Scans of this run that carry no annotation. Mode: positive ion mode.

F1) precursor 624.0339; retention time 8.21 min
{"moz": [331.9533, 393.9704, 415.9726, 455.9867, 475.9933, 477.9886, 540.0061, 541.0079, 558.0157, 622.0289, 624.0335], "ab": [3, 4, 3, 3, 3, 6, 13, 2, 5, 100, 3]}

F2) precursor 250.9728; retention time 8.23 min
{"moz": [85.9639, 97.9914, 98.9883, 109.9952, 113.9640, 114.9637, 115.9603, 117.9628, 133.9700, 136.8685, 152.9466, 168.9250, 170.9529, 185.9286, 186.9321, 192.9036, 193.9763, 203.8805, 206.9847, 224.9368, 242.1222, 247.1025], "ab": [7, 9, 8, 7, 23, 7, 100, 8, 44, 7, 7, 12, 11, 12, 14, 13, 7, 13, 7, 7, 7, 9]}

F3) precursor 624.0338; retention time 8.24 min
{"moz": [331.9532, 393.9691, 413.9765, 415.9716, 455.9870, 475.9948, 477.9885, 540.0051, 541.0070, 558.0150, 622.0287, 624.0320], "ab": [2, 4, 2, 2, 3, 4, 6, 14, 3, 6, 100, 2]}

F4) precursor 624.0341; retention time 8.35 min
{"moz": [331.9527, 393.9691, 455.9860, 475.9916, 477.9876, 540.0059, 558.0145, 622.0289, 624.0342], "ab": [2, 4, 3, 5, 7, 14, 5, 100, 3]}

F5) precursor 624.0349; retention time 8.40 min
{"moz": [393.9729, 413.9747, 415.9713, 455.9897, 475.9954, 477.9883, 540.0049, 558.0153, 622.0291, 624.0316], "ab": [3, 2, 2, 2, 3, 5, 12, 6, 100, 2]}

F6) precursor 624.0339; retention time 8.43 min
{"moz": [289.9421, 393.9691, 413.9769, 415.9741, 455.9869, 475.9934, 477.9883, 540.0067, 541.0066, 558.0154, 622.0295, 624.0309], "ab": [2, 5, 2, 2, 4, 4, 6, 14, 2, 5, 100, 3]}

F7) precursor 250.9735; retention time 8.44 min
{"moz": [97.9893, 99.9865, 113.9646, 115.9607, 121.9859, 122.9725, 128.0642, 132.9668, 133.9719, 139.0117, 144.9444, 152.9492, 164.9153, 170.0627, 171.0206, 184.0329, 188.9378, 206.8946, 211.9399, 217.9166, 220.9790, 226.0697], "ab": [9, 10, 15, 100, 11, 9, 9, 9, 39, 11, 10, 9, 10, 9, 9, 9, 12, 9, 9, 10, 10, 8]}

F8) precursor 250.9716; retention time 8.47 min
{"moz": [113.9676, 115.9604, 116.9608, 132.9597, 133.9722, 134.9688, 151.9793, 152.9467, 156.9904, 164.9969, 166.9996, 167.9158, 176.9616, 181.9892, 183.0123, 185.9252, 187.9500, 188.9276, 188.9678, 201.8654, 205.9321, 228.9388], "ab": [27, 100, 10, 10, 36, 10, 11, 14, 12, 10, 10, 15, 11, 13, 10, 18, 11, 12, 10, 11, 11, 11]}

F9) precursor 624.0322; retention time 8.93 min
{"moz": [331.9528, 351.9598, 393.9699, 413.9760, 415.9702, 455.9844, 475.9916, 477.9870, 540.0052, 541.0054, 558.0160, 622.0289, 624.0314], "ab": [3, 2, 5, 3, 3, 6, 4, 8, 17, 3, 6, 100, 3]}

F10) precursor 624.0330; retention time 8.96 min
{"moz": [331.9547, 351.9600, 393.9705, 413.9753, 415.9723, 455.9855, 475.9915, 477.9887, 540.0052, 558.0158, 622.0289, 624.0311], "ab": [2, 2, 3, 3, 2, 3, 4, 6, 16, 5, 100, 2]}

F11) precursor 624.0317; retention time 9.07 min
{"moz": [331.9541, 393.9697, 413.9741, 415.9723, 455.9858, 475.9932, 477.9894, 540.0054, 558.0164, 622.0297, 624.0317], "ab": [3, 3, 3, 4, 5, 4, 8, 16, 5, 100, 2]}

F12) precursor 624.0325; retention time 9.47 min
{"moz": [331.9506, 351.9592, 393.9711, 415.9719, 455.9862, 475.9915, 477.9885, 540.0045, 558.0145, 622.0294, 624.0330], "ab": [3, 2, 4, 2, 3, 4, 6, 13, 5, 100, 4]}

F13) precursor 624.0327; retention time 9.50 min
{"moz": [331.9538, 351.9576, 393.9693, 413.9772, 415.9708, 455.9891, 475.9922, 477.9890, 540.0053, 541.0068, 558.0145, 622.0288, 624.0288], "ab": [2, 2, 4, 3, 3, 3, 4, 6, 12, 2, 5, 100, 3]}

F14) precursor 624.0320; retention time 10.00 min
{"moz": [331.9532, 393.9717, 411.9767, 413.9762, 415.9713, 455.9893, 475.9939, 477.9902, 540.0049, 541.0117, 558.0149, 622.0290, 624.0333], "ab": [4, 4, 2, 4, 3, 4, 5, 10, 16, 4, 7, 100, 4]}

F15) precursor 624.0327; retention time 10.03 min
{"moz": [351.9614, 353.9536, 393.9703, 415.9734, 455.9879, 475.9956, 477.9891, 540.0059, 541.0088, 558.0161, 622.0297, 624.0317], "ab": [3, 3, 3, 3, 4, 5, 5, 14, 2, 5, 100, 3]}

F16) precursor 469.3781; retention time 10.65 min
{"moz": [104.9704, 133.0853, 142.9959, 165.0200, 184.9861, 199.0646, 241.9152, 265.2569, 268.9375, 287.1717, 288.1732, 291.1808, 301.1399, 307.0866, 327.3092, 330.8394, 341.1680, 359.0574, 430.2375, 467.4829, 467.5388, 469.3788], "ab": [17, 11, 10, 14, 10, 12, 12, 10, 10, 50, 26, 11, 16, 11, 10, 12, 11, 12, 10, 14, 12, 100]}

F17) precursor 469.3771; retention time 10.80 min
{"moz": [104.9709, 109.0965, 114.9701, 125.0055, 137.1338, 173.0149, 184.0275, 199.0898, 203.0206, 233.1902, 247.9063, 258.9174, 287.1738, 287.2346, 288.1763, 309.9879, 337.1565, 339.1791, 341.1783, 421.2552, 467.3561, 469.3776], "ab": [12, 4, 4, 5, 5, 4, 5, 5, 7, 5, 5, 5, 60, 5, 13, 5, 5, 8, 7, 7, 7, 100]}

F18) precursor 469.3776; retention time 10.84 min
{"moz": [104.9735, 140.0695, 166.0044, 170.9971, 178.9822, 184.9876, 189.0470, 200.1400, 215.0368, 283.1203, 287.1732, 288.1754, 305.1828, 339.1782, 342.1790, 343.1945, 345.2044, 466.2885, 466.5373, 467.3610, 467.5396, 469.3754], "ab": [7, 13, 5, 5, 5, 8, 6, 5, 6, 5, 78, 7, 6, 6, 6, 7, 6, 6, 7, 10, 8, 100]}

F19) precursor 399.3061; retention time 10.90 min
{"moz": [93.0714, 115.0767, 115.9634, 118.9693, 135.9747, 159.9677, 167.0305, 167.0870, 172.1306, 189.1264, 189.9802, 191.0145, 238.9562, 255.0109, 355.2087, 365.2800, 375.9833, 379.3115, 382.1172, 392.3654, 397.2392, 399.3082], "ab": [14, 13, 22, 13, 13, 14, 18, 15, 26, 14, 13, 14, 13, 13, 13, 19, 13, 25, 14, 17, 22, 100]}

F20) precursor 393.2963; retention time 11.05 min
{"moz": [115.9633, 116.9715, 134.0968, 145.0125, 149.0234, 151.0295, 156.9830, 158.9923, 167.0400, 170.9899, 174.9865, 179.0355, 181.0523, 184.9901, 185.0139, 195.0710, 199.0645, 203.0498, 328.1943, 350.8000, 391.2086, 393.2938], "ab": [10, 7, 7, 6, 100, 8, 11, 8, 13, 15, 12, 7, 9, 6, 10, 6, 6, 6, 6, 7, 6, 12]}

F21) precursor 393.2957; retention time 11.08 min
{"moz": [116.9839, 135.1023, 140.9826, 147.1183, 148.0818, 149.0235, 150.0247, 156.9791, 158.9952, 159.0338, 167.0361, 170.9712, 170.9951, 171.9994, 174.9890, 184.9863, 185.0101, 189.0061, 199.0261, 214.0199, 294.2074, 393.2948], "ab": [16, 8, 8, 8, 9, 100, 11, 13, 21, 8, 21, 13, 24, 9, 39, 20, 8, 9, 13, 9, 9, 18]}

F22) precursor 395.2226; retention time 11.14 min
{"moz": [116.9712, 131.0005, 145.0158, 156.9801, 157.0148, 158.9742, 158.9949, 167.0360, 170.9944, 173.0113, 174.9909, 176.9858, 181.0525, 184.9866, 185.0112, 189.0053, 191.0011, 199.0002, 199.0255, 313.1682, 331.1754, 349.1854], "ab": [29, 28, 29, 27, 25, 27, 86, 30, 68, 96, 93, 29, 36, 34, 58, 100, 31, 33, 40, 43, 42, 39]}

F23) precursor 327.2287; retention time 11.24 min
{"moz": [98.9740, 115.9652, 117.9596, 137.0058, 143.0022, 158.9962, 192.8742, 194.8699, 210.8827, 215.8885, 220.8703, 230.8669, 233.8973, 235.8980, 236.8985, 238.8763, 243.8850, 253.9064, 258.8791, 261.8943, 263.8874, 327.2304], "ab": [32, 29, 34, 25, 20, 29, 20, 28, 24, 57, 25, 34, 67, 23, 26, 54, 35, 19, 34, 58, 23, 100]}

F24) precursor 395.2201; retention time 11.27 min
{"moz": [115.9655, 130.9998, 139.9983, 156.9784, 158.9933, 160.9894, 169.0118, 170.9940, 173.0090, 174.9917, 176.9854, 184.9863, 185.0112, 187.0282, 189.0046, 190.9980, 199.0034, 199.0266, 200.9969, 203.0188, 313.1682, 367.1995], "ab": [36, 28, 20, 28, 45, 24, 20, 63, 66, 100, 41, 29, 25, 21, 41, 27, 27, 22, 20, 26, 21, 20]}

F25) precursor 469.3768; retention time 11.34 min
{"moz": [104.9717, 115.9677, 128.1430, 133.9772, 141.9212, 152.9935, 160.9873, 170.9939, 195.0661, 201.0214, 205.0575, 263.9474, 287.0877, 287.1727, 329.2289, 330.8177, 345.1973, 348.1359, 402.7534, 404.7202, 421.8146, 469.3787], "ab": [9, 10, 10, 16, 10, 9, 9, 16, 9, 9, 11, 9, 10, 46, 12, 10, 11, 9, 11, 10, 10, 100]}

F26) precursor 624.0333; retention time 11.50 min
{"moz": [351.9587, 393.9698, 413.9764, 415.9763, 455.9919, 475.9953, 477.9903, 540.0062, 558.0164, 622.0292, 624.0345], "ab": [2, 6, 3, 2, 3, 3, 7, 13, 5, 100, 4]}

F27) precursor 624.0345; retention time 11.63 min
{"moz": [331.9527, 351.9565, 393.9690, 413.9739, 415.9734, 455.9866, 475.9904, 477.9904, 540.0051, 541.0073, 558.0147, 622.0291, 624.0339], "ab": [3, 3, 5, 3, 2, 4, 3, 7, 17, 3, 4, 100, 3]}

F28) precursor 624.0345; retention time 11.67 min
{"moz": [290.9277, 331.9519, 351.9615, 393.9689, 413.9777, 415.9712, 455.9862, 475.9917, 477.9879, 540.0040, 541.0114, 558.0173, 622.0287, 624.0378], "ab": [2, 2, 3, 5, 3, 3, 5, 3, 6, 14, 2, 4, 100, 3]}

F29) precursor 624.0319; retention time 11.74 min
{"moz": [289.9403, 331.9554, 393.9695, 413.9773, 415.9705, 455.9845, 475.9922, 477.9901, 540.0056, 558.0175, 622.0293, 624.0329], "ab": [2, 3, 5, 3, 3, 4, 4, 6, 14, 5, 100, 4]}

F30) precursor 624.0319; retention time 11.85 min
{"moz": [393.9710, 413.9767, 415.9707, 455.9865, 475.9944, 477.9897, 540.0052, 558.0149, 622.0294, 624.0298], "ab": [4, 3, 3, 3, 3, 6, 14, 5, 100, 2]}

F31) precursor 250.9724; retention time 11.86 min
{"moz": [92.9526, 97.9918, 98.9864, 109.9285, 113.9654, 115.9599, 116.9615, 117.9605, 130.9073, 131.9764, 133.9705, 149.0897, 150.0670, 151.9833, 152.9885, 158.9210, 170.9608, 173.8945, 183.0015, 205.0175, 223.1502, 230.8920], "ab": [8, 7, 8, 7, 16, 100, 14, 13, 8, 14, 27, 7, 9, 11, 7, 7, 9, 7, 9, 11, 8, 7]}

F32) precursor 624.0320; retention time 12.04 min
{"moz": [393.9717, 455.9868, 475.9915, 477.9895, 540.0049, 558.0156, 622.0285, 624.0345], "ab": [2, 3, 4, 7, 12, 4, 100, 3]}

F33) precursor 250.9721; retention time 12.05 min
{"moz": [113.9631, 114.8785, 115.9598, 116.9644, 117.9582, 131.9464, 133.9706, 153.8945, 156.8703, 156.8902, 164.9163, 164.9949, 167.9181, 168.9705, 178.9982, 192.9175, 193.0031, 203.9146, 207.9107, 214.9221, 227.9534, 245.9634], "ab": [13, 5, 100, 5, 5, 4, 27, 5, 4, 4, 4, 4, 4, 5, 4, 4, 4, 5, 4, 4, 4, 4]}

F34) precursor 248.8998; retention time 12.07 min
{"moz": [97.9683, 113.9657, 115.9597, 116.9638, 123.0794, 124.0912, 131.9774, 133.9695, 146.8988, 154.9889, 157.8902, 159.9500, 168.9860, 177.9836, 190.8771, 195.0242, 201.9438, 217.8813, 218.0779, 220.9286, 230.8888, 236.8835], "ab": [8, 41, 100, 11, 9, 9, 9, 48, 9, 9, 7, 11, 9, 10, 8, 8, 9, 8, 8, 8, 8, 9]}

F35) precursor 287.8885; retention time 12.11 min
{"moz": [97.9696, 113.9655, 128.8716, 131.9730, 152.9480, 156.8883, 157.9002, 171.8637, 172.8626, 177.9333, 180.8889, 186.8696, 189.8738, 190.0979, 190.8732, 192.9140, 200.8648, 204.8883, 208.8832, 212.8943, 226.8939, 227.8993], "ab": [19, 24, 23, 17, 35, 36, 17, 24, 47, 20, 30, 20, 18, 18, 100, 21, 35, 16, 55, 18, 56, 21]}

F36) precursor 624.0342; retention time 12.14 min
{"moz": [393.9692, 455.9865, 475.9924, 477.9870, 540.0057, 558.0175, 622.0287, 624.0332], "ab": [3, 3, 3, 6, 10, 4, 100, 3]}

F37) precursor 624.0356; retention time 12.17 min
{"moz": [331.9512, 393.9700, 415.9703, 455.9845, 475.9933, 477.9883, 540.0064, 541.0044, 558.0157, 622.0292], "ab": [2, 4, 2, 3, 4, 6, 13, 2, 4, 100]}

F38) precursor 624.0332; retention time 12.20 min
{"moz": [331.9533, 393.9712, 413.9771, 415.9685, 455.9880, 475.9932, 477.9885, 540.0046, 541.0095, 558.0157, 622.0297, 624.0300], "ab": [2, 4, 2, 2, 3, 4, 6, 15, 2, 5, 100, 3]}

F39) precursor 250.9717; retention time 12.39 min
{"moz": [95.0842, 99.9898, 111.9867, 113.9629, 115.9604, 116.9611, 117.9638, 131.9753, 133.9694, 167.9180, 167.9437, 168.9318, 169.9072, 177.9148, 180.9769, 185.0400, 191.0255, 201.9580, 203.8749, 206.9345, 206.9889, 224.9920], "ab": [8, 8, 8, 14, 100, 10, 9, 9, 58, 9, 8, 8, 8, 13, 8, 8, 8, 9, 8, 8, 9, 8]}

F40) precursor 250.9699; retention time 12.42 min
{"moz": [45.9027, 97.9567, 97.9931, 113.9620, 115.9606, 115.9955, 117.9996, 119.0033, 120.0638, 132.9713, 133.9706, 134.9383, 139.9695, 147.0821, 152.9530, 168.9224, 181.9865, 188.9656, 191.0322, 195.9359, 205.0061, 212.9249], "ab": [8, 9, 15, 12, 100, 9, 7, 8, 10, 7, 58, 8, 8, 7, 7, 12, 7, 10, 8, 8, 8, 8]}

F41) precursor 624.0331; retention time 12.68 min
{"moz": [331.9527, 393.9694, 413.9778, 415.9732, 455.9872, 475.9929, 477.9884, 540.0054, 541.0070, 558.0155, 622.0292, 624.0316], "ab": [2, 4, 3, 3, 4, 4, 8, 16, 3, 6, 100, 4]}

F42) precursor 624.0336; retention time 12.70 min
{"moz": [393.9701, 413.9763, 415.9734, 455.9861, 475.9919, 477.9896, 540.0046, 558.0151, 622.0294, 624.0322], "ab": [4, 2, 2, 4, 3, 5, 12, 5, 100, 3]}

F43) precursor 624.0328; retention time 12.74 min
{"moz": [351.9572, 393.9698, 413.9773, 455.9892, 475.9928, 477.9873, 540.0056, 558.0161, 622.0289, 624.0322], "ab": [2, 3, 2, 2, 3, 4, 12, 5, 100, 3]}

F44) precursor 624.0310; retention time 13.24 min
{"moz": [331.9504, 393.9689, 413.9773, 415.9739, 455.9881, 475.9935, 477.9890, 540.0048, 541.0063, 558.0143, 622.0296, 624.0331], "ab": [2, 4, 3, 2, 4, 3, 6, 15, 2, 6, 100, 2]}

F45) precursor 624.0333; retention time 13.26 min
{"moz": [289.9415, 351.9591, 393.9695, 413.9760, 455.9853, 475.9932, 477.9873, 540.0046, 558.0164, 622.0290, 624.0327], "ab": [2, 2, 3, 2, 3, 3, 5, 13, 5, 100, 3]}

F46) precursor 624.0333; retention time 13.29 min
{"moz": [331.9540, 393.9682, 413.9764, 415.9716, 455.9872, 475.9928, 477.9869, 540.0062, 558.0151, 622.0291, 624.0315], "ab": [4, 4, 2, 3, 4, 4, 6, 14, 5, 100, 3]}

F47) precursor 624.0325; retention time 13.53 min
{"moz": [269.9342, 289.9434, 331.9537, 351.9587, 393.9705, 413.9767, 415.9712, 455.9865, 475.9918, 477.9887, 540.0051, 541.0094, 558.0137, 622.0291, 624.0353], "ab": [2, 2, 3, 3, 4, 4, 3, 6, 5, 7, 15, 2, 7, 100, 3]}

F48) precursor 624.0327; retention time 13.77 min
{"moz": [393.9706, 413.9764, 455.9841, 475.9935, 477.9897, 540.0050, 558.0156, 622.0289, 624.0311], "ab": [4, 2, 3, 3, 6, 13, 4, 100, 3]}

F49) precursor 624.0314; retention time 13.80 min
{"moz": [331.9536, 393.9693, 413.9762, 415.9722, 455.9874, 475.9909, 477.9880, 540.0052, 541.0061, 558.0176, 622.0292, 624.0309], "ab": [2, 4, 3, 2, 3, 4, 7, 16, 4, 6, 100, 3]}

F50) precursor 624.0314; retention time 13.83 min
{"moz": [393.9698, 413.9753, 455.9875, 475.9910, 477.9885, 540.0050, 558.0156, 622.0295, 624.0319], "ab": [3, 3, 3, 3, 6, 12, 5, 100, 4]}

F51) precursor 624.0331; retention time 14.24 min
{"moz": [331.9531, 393.9691, 415.9705, 455.9881, 475.9926, 477.9880, 540.0052, 558.0181, 622.0298, 624.0341], "ab": [2, 3, 3, 3, 2, 5, 13, 4, 100, 3]}

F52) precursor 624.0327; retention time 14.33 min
{"moz": [290.9278, 331.9515, 351.9580, 393.9734, 413.9803, 415.9716, 455.9871, 475.9950, 477.9887, 540.0061, 558.0176, 622.0288, 624.0331], "ab": [2, 3, 3, 5, 3, 4, 4, 4, 7, 18, 6, 100, 3]}

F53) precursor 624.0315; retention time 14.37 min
{"moz": [331.9533, 393.9679, 413.9751, 415.9718, 455.9900, 475.9923, 477.9899, 540.0055, 541.0047, 558.0165, 622.0284, 624.0325], "ab": [2, 4, 3, 4, 4, 4, 5, 17, 3, 5, 100, 4]}

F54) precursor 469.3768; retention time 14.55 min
{"moz": [116.9715, 125.1009, 156.0721, 157.0122, 167.1614, 182.0266, 184.8858, 214.0255, 215.9549, 217.8842, 229.0891, 285.0801, 287.1739, 296.0716, 331.2151, 334.1446, 335.1191, 393.3185, 393.9258, 427.9970, 467.3448, 469.3759], "ab": [7, 10, 8, 8, 7, 8, 8, 7, 8, 8, 7, 9, 28, 8, 9, 8, 11, 7, 8, 8, 8, 100]}

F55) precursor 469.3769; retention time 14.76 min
{"moz": [113.9641, 161.0150, 164.0636, 172.0539, 197.0597, 213.1597, 253.8980, 259.9160, 270.9257, 272.9714, 281.2001, 287.1744, 288.1787, 305.1789, 314.9666, 327.2263, 336.1630, 342.1235, 438.1270, 466.5409, 467.5413, 469.3780], "ab": [5, 5, 5, 4, 5, 5, 5, 5, 5, 6, 5, 65, 15, 5, 5, 8, 5, 5, 5, 8, 9, 100]}

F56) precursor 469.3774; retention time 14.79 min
{"moz": [104.9717, 140.0716, 158.9759, 160.9887, 169.0013, 185.0087, 187.0356, 203.0382, 255.0740, 268.0543, 287.1730, 288.1782, 302.0629, 343.1915, 357.1909, 375.2481, 440.8647, 444.3314, 457.9682, 467.2885, 467.3681, 469.3770], "ab": [9, 3, 4, 3, 3, 4, 3, 3, 3, 3, 41, 9, 3, 4, 3, 4, 3, 3, 3, 3, 3, 100]}

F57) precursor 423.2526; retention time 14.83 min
{"moz": [131.0002, 145.0165, 152.9968, 154.9997, 158.9929, 160.9872, 170.9954, 172.9914, 173.0117, 174.9902, 176.9851, 176.9990, 185.0111, 187.0030, 189.0043, 199.0253, 203.0197, 217.0341, 237.1140, 341.1995, 359.2102, 377.2202], "ab": [30, 50, 32, 27, 82, 30, 76, 29, 62, 70, 33, 32, 25, 31, 100, 27, 26, 28, 28, 41, 46, 34]}

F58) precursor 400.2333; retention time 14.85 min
{"moz": [115.9648, 133.0170, 139.1146, 145.0136, 167.9899, 172.1339, 186.0606, 189.0059, 200.0977, 203.0213, 207.9503, 208.1341, 210.1003, 243.0663, 245.0755, 269.1033, 303.1037, 310.1871, 321.3271, 335.9454, 398.1147, 398.3217], "ab": [100, 28, 28, 27, 26, 29, 27, 26, 26, 33, 28, 25, 26, 26, 27, 28, 25, 27, 31, 27, 25, 38]}

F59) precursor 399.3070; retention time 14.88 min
{"moz": [115.9667, 117.9602, 125.9917, 135.9768, 151.1450, 159.0060, 161.9622, 165.1908, 167.0354, 181.0435, 182.1096, 185.0073, 191.1791, 247.9404, 268.2691, 272.1246, 307.1626, 333.8347, 362.1633, 364.2847, 379.3099, 399.3071], "ab": [18, 11, 11, 14, 13, 12, 14, 12, 13, 16, 12, 11, 11, 11, 12, 24, 11, 13, 11, 10, 22, 100]}

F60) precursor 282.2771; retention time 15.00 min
{"moz": [91.0611, 105.0670, 112.0602, 116.0702, 121.1069, 122.9866, 134.0966, 135.1021, 157.0993, 160.9847, 185.1371, 195.0812, 202.8671, 210.8833, 215.1376, 215.8863, 226.9039, 228.8946, 230.8647, 231.9084, 233.8980, 251.9040], "ab": [29, 44, 30, 31, 29, 28, 83, 45, 74, 31, 31, 33, 49, 87, 28, 39, 50, 45, 45, 30, 100, 34]}

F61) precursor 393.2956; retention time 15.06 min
{"moz": [115.9675, 127.0112, 134.0969, 149.0241, 150.0246, 158.9954, 161.0100, 167.0346, 170.9940, 173.0099, 174.9911, 181.0518, 184.9835, 185.0094, 189.0035, 191.0198, 195.0629, 199.0047, 213.0405, 217.0407, 313.1657, 349.1880], "ab": [7, 7, 8, 100, 31, 11, 10, 15, 15, 22, 21, 7, 7, 11, 12, 12, 9, 10, 11, 12, 17, 13]}

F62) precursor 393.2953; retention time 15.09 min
{"moz": [116.9876, 128.1495, 128.9867, 131.0019, 133.9724, 140.0018, 143.0030, 145.0141, 149.0233, 150.0280, 156.9809, 158.9935, 170.9950, 173.0098, 174.9902, 179.0352, 185.0143, 189.0037, 199.0256, 255.0899, 313.1635, 393.2931], "ab": [12, 12, 12, 17, 12, 13, 19, 14, 100, 15, 30, 34, 21, 15, 41, 15, 35, 23, 14, 13, 21, 13]}

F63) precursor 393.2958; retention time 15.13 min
{"moz": [116.9734, 143.0020, 145.0142, 149.0238, 155.0354, 156.9802, 157.0165, 158.9956, 167.0361, 170.9958, 171.0301, 173.0099, 174.9896, 181.0516, 184.9849, 185.0094, 187.0262, 189.0050, 195.0688, 199.0017, 199.0271, 349.1880], "ab": [19, 19, 30, 100, 18, 32, 18, 31, 37, 43, 17, 79, 58, 18, 32, 46, 22, 53, 29, 23, 35, 22]}

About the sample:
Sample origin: Homo sapiens
Instrument: maXis
Study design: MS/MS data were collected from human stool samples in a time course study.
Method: maXis instrument, MS/MS
Material: stool
Project: Human Stool Study from Human Stool
Keywords: Human, Time Course, Stool
